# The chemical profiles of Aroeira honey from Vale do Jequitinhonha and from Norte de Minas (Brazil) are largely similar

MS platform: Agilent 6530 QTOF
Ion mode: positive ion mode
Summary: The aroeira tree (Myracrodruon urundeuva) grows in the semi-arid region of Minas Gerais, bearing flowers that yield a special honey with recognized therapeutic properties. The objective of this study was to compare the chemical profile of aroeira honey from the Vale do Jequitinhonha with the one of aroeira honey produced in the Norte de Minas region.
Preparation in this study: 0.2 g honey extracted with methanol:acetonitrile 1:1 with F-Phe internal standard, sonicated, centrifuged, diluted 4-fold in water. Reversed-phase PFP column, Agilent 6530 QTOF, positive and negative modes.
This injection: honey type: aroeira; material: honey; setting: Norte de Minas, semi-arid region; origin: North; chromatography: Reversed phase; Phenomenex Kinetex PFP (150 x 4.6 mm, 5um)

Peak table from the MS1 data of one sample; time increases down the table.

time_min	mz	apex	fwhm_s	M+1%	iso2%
4.26	149.058	1.6e3	11	-	-
4.26	238.983	1.2e3	3	-	-
4.27	145.009	1.4e3	22	-	-
4.28	381.100	2.3e3	22	-	-
4.28	297.241	1.5e3	13	-	-
4.28	109.944	1.4e3	10	-	-
4.28	180.977	1.3e3	4	-	-
4.30	122.097	2.5e3	6	-	-
4.30	116.932	1.2e3	16	-	-
4.34	114.970	1.3e3	26	-	-
4.34	180.976	1.2e3	24	-	-
4.34	140.984	1.1e3	4	-	-
4.34	116.929	1.5e3	11	-	-
4.34	193.930	1.2e3	30	-	-
4.35	174.968	1.3e3	7	-	-
4.35	297.147	1.1e3	8	-	-
4.36	119.036	2.0e3	8	-	-
4.36	112.955	1.4e3	9	-	-
4.36	207.033	1.4e3	38	-	-
4.37	122.968	1.4e3	9	-	-
4.38	158.998	1.4e3	27	-	-
4.38	196.953	1.3e3	17	-	-
4.39	513.055	1.1e3	11	-	-
4.40	309.124	1.2e3	20	-	-
4.40	143.035	1.1e3	5	-	-
4.40	104.010	1.4e3	12	-	-
4.40	140.986	1.3e3	13	-	-
4.40	105.035	1.2e3	4	-	-
4.40	152.985	1.1e3	5	-	-
4.41	120.954	2.4e3	58	-	-
4.42	109.945	2.3e3	3	-	-
4.42	149.061	1.5e3	5	-	-
4.42	255.267	1.2e3	8	-	-
4.43	301.189	1.2e3	5	-	-
4.43	125.929	1.1e3	4	-	-
4.45	138.965	2.7e3	67	-	-
4.45	193.932	1.1e3	8	-	-
4.46	152.981	1.4e3	17	-	-
4.47	132.102	3.1e3	14	-	-
4.48	174.992	2.8e3	39	-	-
4.48	111.044	1.3e3	8	-	-
4.49	166.960	1.8e3	14	-	-
4.50	279.159	1.7e3	23	-	-
4.50	126.968	1.2e3	33	-	-
4.51	109.944	1.6e3	4	-	-
4.51	140.957	2.1e3	24	-	-
4.51	112.997	1.3e3	9	-	-
4.53	204.055	1.3e3	5	-	-
4.53	186.970	1.2e3	8	-	-
4.54	142.123	2.7e3	12	-	-
4.55	244.942	2.1e3	33	-	-
4.55	127.008	1.4e3	9	-	-
4.55	309.121	1.2e3	4	-	-
4.55	188.128	1.2e3	7	-	-
4.56	110.010	1.1e3	16	-	-
4.56	339.127	1.5e3	4	-	-
4.56	126.948	1.2e3	17	-	-
4.57	235.010	1.6e3	8	-	-
4.57	161.060	1.6e3	7	-	-
4.58	441.803	1.1e3	11	-	-
4.59	324.156	3.6e3	13	24	-
4.61	229.156	4.5e3	56	-	-
4.61	169.009	1.1e3	19	-	-
4.61	112.957	1.2e3	7	-	-
4.62	381.098	2.6e3	10	-	-
4.62	174.968	1.1e3	8	-	-
4.63	327.127	2.2e3	8	27	-
4.63	241.030	2.2e3	25	-	-
4.64	265.025	1.7e3	44	-	-
4.64	166.960	1.5e3	25	-	-
4.64	142.948	1.3e3	18	-	-
4.66	415.079	1.2e3	15	-	-
4.68	160.133	2.7e3	10	-	-
4.68	109.944	1.7e3	5	-	-
4.69	122.097	2.3e3	5	-	-
4.69	133.928	1.4e3	27	-	-
4.69	245.078	1.2e3	4	-	-
4.69	107.071	1.1e3	4	-	-
4.69	120.910	1.1e3	10	-	-
4.70	119.036	2.5e3	10	-	-
4.70	105.035	1.3e3	8	-	-
4.71	121.029	2.8e3	19	-	-
4.71	140.957	2.1e3	35	-	-
4.71	109.100	1.3e3	4	-	-
4.71	271.264	1.1e3	28	-	-
4.72	353.304	1.1e3	36	-	-
4.72	297.241	1.7e3	10	21	-
4.73	152.905	2.2e3	8	-	-
4.73	140.955	1.8e3	5	-	-
4.73	415.082	1.2e3	12	-	-
4.74	297.144	1.3e3	9	-	-
4.75	361.108	1.2e3	4	-	-
4.76	141.003	1.9e3	19	-	-
4.76	309.124	1.4e3	22	-	-
4.76	297.238	1.4e3	3	-	-
4.76	180.975	1.2e3	11	-	-
4.76	140.984	1.1e3	8	-	-
4.76	165.052	1.1e3	3	-	-
4.77	315.157	3.5e3	10	-	-
4.77	161.062	1.9e3	15	-	-
4.78	316.136	1.4e3	5	-	-
4.78	112.999	1.1e3	7	-	-
4.78	248.150	1.6e3	7	-	-
4.78	328.131	1.5e3	18	-	-
4.78	311.139	1.2e3	26	-	-
4.79	361.110	1.2e3	10	-	-
4.80	122.967	1.4e3	9	-	-
4.81	122.096	2.8e3	3	-	-
4.81	149.058	2.0e3	4	-	-
4.81	104.010	1.6e3	3	-	-
4.81	280.117	1.5e3	23	-	-
4.82	297.241	1.9e3	10	-	-
4.82	114.946	1.3e3	6	-	-
4.83	102.945	1.2e3	36	-	-
4.83	271.265	1.1e3	2	-	-
4.83	109.029	1.4e3	12	-	-
4.83	273.183	1.3e3	13	-	-
4.83	236.149	1.1e3	25	-	-
4.84	943.988	1.2e3	4	-	-
4.85	345.138	2.8e3	25	-	-
4.85	241.029	1.4e3	13	-	-
4.86	258.133	2.0e3	19	-	-
4.86	110.069	1.4e3	3	-	-
4.87	366.116	2.7e3	23	-	-
4.87	316.138	1.4e3	11	-	-
4.88	415.075	1.1e3	6	-	-
4.89	258.135	2.1e3	11	-	-
4.89	309.123	1.6e3	57	-	-
4.89	175.922	1.4e3	7	-	-
4.89	291.104	1.3e3	16	-	-
4.90	188.129	3.6e3	10	-	-
4.90	237.088	2.4e3	7	-	-
4.90	445.797	1.8e3	70	-	-
4.90	170.117	1.3e3	15	-	-
4.91	316.995	1.6e3	4	-	-
4.91	193.930	1.3e3	28	-	-
4.92	339.128	1.1e3	13	-	-
4.94	102.946	1.1e3	8	-	-
4.94	329.085	4.1e3	15	15	-
4.94	113.026	1.1e3	9	-	-
4.95	282.134	1.8e3	27	-	-
4.95	332.987	1.5e3	24	-	-
4.95	152.982	1.5e3	6	-	-
4.95	298.130	1.1e3	7	-	-
4.96	216.123	3.2e3	14	-	-
4.96	331.101	1.1e3	18	-	-
4.97	152.904	3.0e3	79	-	-
4.97	196.954	1.2e3	7	-	-
4.98	308.114	2.3e3	22	-	-
4.98	110.071	1.6e3	30	-	-
4.98	110.008	1.1e3	5	-	-
4.98	328.127	1.1e3	8	-	-
4.99	441.801	1.2e3	15	-	-
4.99	330.093	1.1e3	8	-	-
4.99	116.932	1.1e3	6	-	-
5.00	124.047	3.7e3	8	-	-
5.00	132.102	2.7e3	12	-	-
5.01	137.060	3.0e3	12	-	-
5.01	109.065	1.9e3	9	-	-
5.01	103.054	1.3e3	8	-	-
5.01	300.145	1.2e3	36	-	-
5.02	107.050	2.4e3	8	-	-
5.02	150.113	1.8e3	34	-	-
5.02	122.024	1.1e3	8	-	-
5.03	437.163	3.3e3	27	23	-
5.03	391.285	2.3e3	124	-	-
5.03	241.028	1.6e3	15	-	-
5.03	133.928	1.3e3	30	-	-
5.04	311.138	1.1e3	7	-	-
5.05	118.066	2.2e3	8	-	-
5.05	109.945	1.8e3	3	-	-
5.05	241.157	1.6e3	5	-	-
5.05	105.035	1.1e3	3	-	-
5.06	258.132	1.7e3	4	-	-
5.06	144.102	1.3e3	17	-	-
5.06	140.986	1.1e3	11	-	-
5.07	121.028	1.9e3	5	-	-
5.09	141.003	2.4e3	13	-	-
5.09	143.034	2.4e3	22	-	-
5.09	126.949	1.4e3	8	-	-
5.09	142.949	1.2e3	18	-	-
5.10	112.956	1.6e3	14	-	-
5.10	174.126	1.5e3	12	-	-
5.11	276.115	4.5e3	11	-	-
5.11	230.141	3.4e3	21	-	-
5.11	137.965	1.2e3	8	-	-
5.11	124.965	1.1e3	4	-	-
5.11	154.974	1.1e3	20	-	-
5.14	134.894	1.8e3	61	-	-
5.14	295.160	1.7e3	16	-	-
5.15	109.944	1.6e3	4	-	-
5.15	248.150	1.3e3	14	-	-
5.15	193.929	1.2e3	6	-	-
5.15	277.115	1.4e3	11	-	-
5.16	258.135	2.0e3	16	-	-
5.16	180.976	1.3e3	25	-	-
5.16	337.084	1.1e3	6	-	-
5.17	217.109	1.1e3	6	-	-
5.18	128.952	3.0e3	99	-	-
5.18	102.944	1.5e3	4	-	-
5.19	279.160	1.5e3	29	-	-
5.20	114.949	1.6e3	14	-	-
5.21	140.986	1.1e3	9	-	-
5.21	188.092	2.7e3	6	-	-
5.21	393.298	2.2e3	123	-	-
5.22	441.803	1.3e3	18	-	-
5.22	111.045	1.2e3	49	-	-
5.23	161.061	1.9e3	8	-	-
5.24	317.118	1.2e3	9	-	-
5.25	381.100	1.6e3	31	-	-
5.25	241.031	1.4e3	11	-	-
5.26	414.271	2.2e3	58	22	-
5.26	167.034	1.2e3	31	-	-
5.26	174.969	1.1e3	13	-	-
5.26	235.013	1.1e3	7	-	-
5.26	109.102	1.1e3	20	-	-
5.26	140.957	1.9e3	22	-	-
5.26	109.944	1.6e3	3	-	-
5.26	161.061	1.6e3	28	-	-
5.26	142.087	1.2e3	9	-	-
5.26	303.147	1.2e3	5	-	-
5.26	353.304	1.2e3	21	-	-
5.26	102.945	1.1e3	12	-	-
5.27	506.188	2.6e3	14	-	-
5.27	301.090	1.6e3	11	-	-
5.27	216.941	1.1e3	5	-	-
5.28	240.943	2.9e3	265	-	-
5.28	140.959	1.9e3	5	-	-
5.28	123.044	1.1e3	8	-	-
5.29	125.024	1.7e3	24	-	-
5.29	233.141	1.2e3	4	-	-
5.30	287.073	1.1e3	8	-	-
5.32	122.057	1.6e3	4	-	-
5.32	527.187	2.3e3	5	-	-
5.32	194.117	1.6e3	14	-	-
5.32	230.143	1.4e3	5	-	-
5.32	133.927	1.1e3	5	-	-
5.32	158.059	1.1e3	6	-	-
5.33	115.039	1.2e3	38	-	-
5.35	152.981	1.6e3	16	-	-
5.37	121.030	2.4e3	15	-	-
5.37	216.123	1.7e3	49	-	-
5.37	199.060	1.2e3	5	-	-
5.37	234.907	1.2e3	4	-	-
5.37	109.027	1.1e3	6	-	-
5.37	242.158	1.1e3	6	-	-
5.38	182.100	1.8e3	10	-	-
5.39	158.996	1.3e3	8	-	-
5.41	137.965	1.6e3	2	-	-
5.41	154.974	1.1e3	4	-	-
5.42	122.966	1.8e3	3	-	-
5.42	284.150	1.2e3	8	-	-
5.43	237.087	2.6e3	6	-	-
5.43	456.208	2.1e3	16	-	-
5.43	297.144	1.6e3	7	-	-
5.43	148.041	1.1e3	11	-	-
5.44	100.932	1.7e3	22	-	-
5.44	204.057	1.3e3	20	-	-
5.44	128.050	1.2e3	5	-	-
5.44	118.066	1.2e3	7	-	-
5.44	113.000	1.1e3	15	-	-
5.46	116.932	1.6e3	25	-	-
5.46	285.096	1.1e3	4	-	-
5.47	113.060	1.1e3	8	-	-
5.47	113.024	1.1e3	25	-	-
5.48	361.112	2.0e3	34	-	-
5.48	332.987	1.5e3	13	-	-
5.48	193.933	1.1e3	11	-	-
5.48	170.996	1.7e3	24	-	-
5.48	430.157	1.7e3	4	30	-
5.48	441.802	1.2e3	15	-	-
5.49	316.997	1.8e3	53	-	-
5.49	122.968	1.7e3	31	-	-
5.50	141.003	2.4e3	21	-	-
5.50	315.158	2.2e3	11	-	-
5.50	331.100	1.4e3	10	-	-
5.51	312.144	1.4e3	4	-	-
5.51	126.948	1.4e3	9	-	-
5.52	322.055	2.5e3	7	-	-
5.53	122.054	1.2e3	19	-	-
5.53	129.103	1.1e3	7	-	-
5.54	384.150	2.7e3	8	-	-
5.55	405.131	1.2e3	10	-	-
5.55	235.012	1.2e3	18	-	-
5.56	265.024	2.1e3	16	-	-
5.56	382.148	2.1e3	65	-	-
5.56	114.066	1.7e3	17	-	-
5.56	174.038	1.4e3	6	-	-
5.56	221.091	1.4e3	8	-	-
5.56	128.072	1.2e3	8	-	-
5.57	306.081	4.3e3	7	-	-
5.57	159.028	2.8e3	6	-	-
5.57	150.113	2.2e3	29	-	-
5.57	307.044	1.7e3	9	-	-
5.57	284.099	1.1e3	6	-	-
5.58	291.071	4.4e3	6	15	-
5.58	332.991	1.4e3	5	-	-
5.59	445.796	2.3e3	28	-	-
5.59	543.190	1.6e3	5	-	-
5.59	102.128	2.9e3	49	14	-
5.59	142.086	1.4e3	8	-	-
5.59	307.084	1.2e3	5	-	-
5.60	122.970	1.4e3	5	-	-
5.61	250.165	2.0e3	3	-	-
5.61	144.104	1.3e3	4	-	-
5.61	127.074	1.1e3	31	-	-
5.62	160.087	1.1e3	4	-	-
5.63	232.139	4.2e3	4	-	-
5.63	162.103	4.2e3	5	-	-
5.63	291.079	2.7e3	6	-	-
5.63	170.082	1.4e3	4	-	-
5.64	579.174	1.2e3	5	-	-
5.65	487.135	1.5e3	6	-	-
5.65	109.028	1.4e3	14	-	-
5.65	102.945	1.2e3	7	-	-
5.65	129.022	1.2e3	8	-	-
5.66	127.039	3.5e3	11	-	-
5.66	145.050	1.5e3	8	-	-
5.66	146.041	1.1e3	7	-	-
5.66	189.045	1.1e3	3	-	-
5.67	389.052	3.1e3	7	-	-
5.67	343.024	2.3e3	6	-	-
5.67	327.053	1.8e3	7	-	-
5.67	353.052	1.1e3	6	-	-
5.68	122.097	2.7e3	15	-	-
5.68	272.103	2.5e3	5	-	-
5.68	126.949	1.3e3	17	-	-
5.68	405.025	1.1e3	7	-	-
5.68	373.075	1.1e3	5	-	-
5.68	527.231	1.1e3	6	-	-
5.69	321.102	1.5e3	5	-	-
5.69	125.024	1.3e3	8	-	-
5.69	345.022	1.2e3	6	-	-
5.69	315.106	4.6e3	5	16	26
5.69	229.059	1.9e3	4	-	-
5.69	322.139	1.8e3	7	-	-
5.69	205.018	1.7e3	7	-	-
5.69	158.996	1.5e3	19	-	-
5.69	124.992	1.3e3	9	-	-
5.69	339.156	1.1e3	6	-	-
5.70	146.060	2.9e3	7	-	-
5.71	320.114	1.1e3	5	-	-
5.71	200.128	1.1e3	9	-	-
5.72	435.148	3.3e3	6	22	-
5.72	111.044	1.1e3	7	-	-
5.73	445.796	1.9e3	40	-	-
5.73	161.061	1.4e3	19	-	-
5.73	256.117	1.1e3	4	-	-
5.73	289.129	1.1e3	4	-	-
5.74	329.173	2.2e3	28	-	-
5.74	175.920	1.5e3	36	-	-
5.75	430.160	2.6e3	7	-	-
5.75	315.158	1.8e3	27	-	-
5.75	289.125	1.7e3	9	-	-
5.75	209.092	1.1e3	7	-	-
5.75	172.133	3.1e3	5	19	-
5.75	231.077	1.8e3	6	-	-
5.75	193.930	1.6e3	83	-	-
5.76	430.156	3.5e3	6	23	-
5.76	130.065	1.6e3	5	-	-
5.76	441.807	1.4e3	6	-	-
5.76	353.306	1.2e3	15	-	-
5.77	246.076	3.4e3	5	-	-
5.77	100.957	1.4e3	47	-	-
5.78	301.090	2.6e3	6	-	-
5.78	244.942	2.1e3	53	-	-
5.79	121.030	2.5e3	19	-	-
5.79	139.007	1.4e3	6	-	-
5.79	129.103	1.2e3	11	-	-
5.80	122.056	1.2e3	14	-	-
5.80	102.943	1.2e3	6	-	-
5.80	152.981	1.5e3	45	-	-
5.81	297.240	2.3e3	21	-	-
5.81	126.968	1.1e3	38	-	-
5.82	273.095	2.8e3	7	-	-
5.82	140.960	1.2e3	5	-	-
5.84	250.165	4.5e3	21	20	-
5.84	217.108	1.1e3	12	-	-
5.85	126.056	1.3e3	11	-	-
5.86	241.945	2.4e3	254	-	-
5.86	140.071	2.1e3	6	-	-
5.86	140.956	1.8e3	18	-	-
5.86	166.960	1.6e3	6	-	-
5.86	441.802	1.3e3	27	-	-
5.86	142.946	1.1e3	4	-	-
5.87	437.165	1.8e3	10	-	-
5.87	332.989	1.2e3	8	-	-
5.88	441.298	1.2e3	8	-	-
5.89	133.928	1.6e3	16	-	-
5.91	241.029	1.6e3	31	-	-
5.91	322.129	4.5e3	3	18	-
5.91	339.155	2.3e3	4	-	-
5.91	109.943	1.9e3	3	-	-
5.91	381.099	1.5e3	5	-	-
5.91	136.062	1.1e3	10	-	-
5.92	543.182	1.9e3	5	36	-
5.92	233.157	1.7e3	14	-	-
5.92	170.996	1.6e3	27	-	-
5.93	124.039	1.5e3	11	-	-
5.94	160.076	1.4e3	6	-	-
